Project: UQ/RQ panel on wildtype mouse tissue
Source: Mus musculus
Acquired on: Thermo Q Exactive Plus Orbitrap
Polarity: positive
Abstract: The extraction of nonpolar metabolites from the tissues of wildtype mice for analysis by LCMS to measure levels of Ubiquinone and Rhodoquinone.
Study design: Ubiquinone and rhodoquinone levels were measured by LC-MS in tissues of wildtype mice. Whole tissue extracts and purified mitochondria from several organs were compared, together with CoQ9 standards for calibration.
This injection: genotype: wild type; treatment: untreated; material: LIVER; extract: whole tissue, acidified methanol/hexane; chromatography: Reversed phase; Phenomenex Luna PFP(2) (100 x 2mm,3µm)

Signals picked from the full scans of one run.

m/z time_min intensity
874.521 1.62 2.6e4
860.512 1.62 4.9e4
920.490 1.63 2.2e4
827.542 1.63 2.9e4
799.541 1.63 2.1e4
861.528 1.64 2.9e4
849.523 1.64 1.9e4
890.595 1.64 1.9e4
780.043 1.64 4.2e4
859.529 1.65 4.8e4
862.535 1.65 2.4e4
749.478 1.65 2.2e4
822.496 1.65 1.8e4
747.464 1.65 5.9e4
884.524 1.65 2.6e4
849.531 1.65 2.4e4
874.533 1.65 2.8e4
798.529 1.65 2.4e4
926.515 1.65 2.1e4
800.550 1.65 1.8e4
911.548 1.65 4.8e4
840.546 1.65 2.7e4
850.541 1.66 3.0e4
898.540 1.66 2.0e4
850.530 1.66 2.7e4
763.579 1.66 2.5e4
920.478 1.66 2.4e4
776.051 1.66 2.3e4
877.555 1.66 2.1e4
869.497 1.66 1.7e4
748.478 1.66 3.6e4
882.511 1.66 1.9e4
732.558 1.66 5.6e4
617.180 1.66 5.0e4
826.538 1.66 4.5e4
768.785 1.66 3.0e4
844.530 1.66 2.6e4
886.541 1.66 2.1e4
861.519 1.67 3.0e4
878.580 1.67 2.9e4
848.526 1.67 3.5e4
775.553 1.67 2.4e4
813.519 1.67 5.2e4
749.489 1.67 1.8e4
826.540 1.68 4.1e4
788.035 1.68 1.9e4
774.587 1.68 1.9e4
839.536 1.68 4.4e4
902.586 1.68 2.3e4
816.549 1.69 3.3e4
874.524 1.69 2.8e4
813.546 1.69 5.4e4
921.496 1.69 1.8e4
813.675 1.69 5.8e4
856.579 1.69 3.4e4
769.266 1.70 2.2e4
875.537 1.70 1.8e4
874.516 1.70 2.4e4
902.577 1.70 2.1e4
850.539 1.71 2.3e4
788.027 1.72 2.0e4
704.572 1.72 2.1e4
864.508 1.72 2.0e4
880.581 1.72 1.8e4
747.578 1.73 2.2e4
842.511 1.74 2.0e4
798.544 1.74 1.8e4
774.583 1.74 2.0e4
877.561 1.74 1.7e4
853.526 1.74 4.1e4
797.583 1.75 2.5e4
763.463 1.75 3.3e4
864.500 1.76 2.5e4
925.511 1.77 3.1e4
768.788 1.77 2.1e4
789.622 1.77 1.8e4
874.506 1.78 1.9e4
839.549 1.78 2.3e4
774.596 1.78 1.9e4
774.583 1.79 2.1e4
864.508 1.80 2.2e4
869.489 1.80 2.0e4
890.592 1.80 2.5e4
907.628 1.81 2.1e4
652.535 1.82 2.3e4
768.787 1.82 2.4e4
842.524 1.82 2.1e4
869.495 1.83 1.8e4
773.584 1.83 1.8e4
844.524 1.83 1.9e4
858.518 1.84 3.0e4
789.623 1.84 2.3e4
826.543 1.85 2.9e4
798.552 1.85 1.9e4
858.507 1.85 3.1e4
884.535 1.85 1.9e4
868.478 1.86 2.6e4
814.691 1.86 4.6e4
704.572 1.86 2.2e4
769.267 1.88 1.8e4
